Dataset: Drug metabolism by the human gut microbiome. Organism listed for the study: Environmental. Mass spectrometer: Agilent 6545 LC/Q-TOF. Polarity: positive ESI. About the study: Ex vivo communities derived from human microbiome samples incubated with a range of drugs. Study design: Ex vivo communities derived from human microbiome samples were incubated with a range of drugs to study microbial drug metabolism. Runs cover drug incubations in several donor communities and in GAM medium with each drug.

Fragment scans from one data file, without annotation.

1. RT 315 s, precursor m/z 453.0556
188.9883 [2.8], 257.0126 [2.1], 285.9845 [75.0], 286.9875 [9.2], 287.9828 [35.5]
288.0000 [5.7], 288.9858 [2.6], 392.0369 [4.0], 394.0342 [2.8], 412.0438 [100.0]
413.0466 [23.4], 414.0424 [57.4], 415.0451 [9.6]
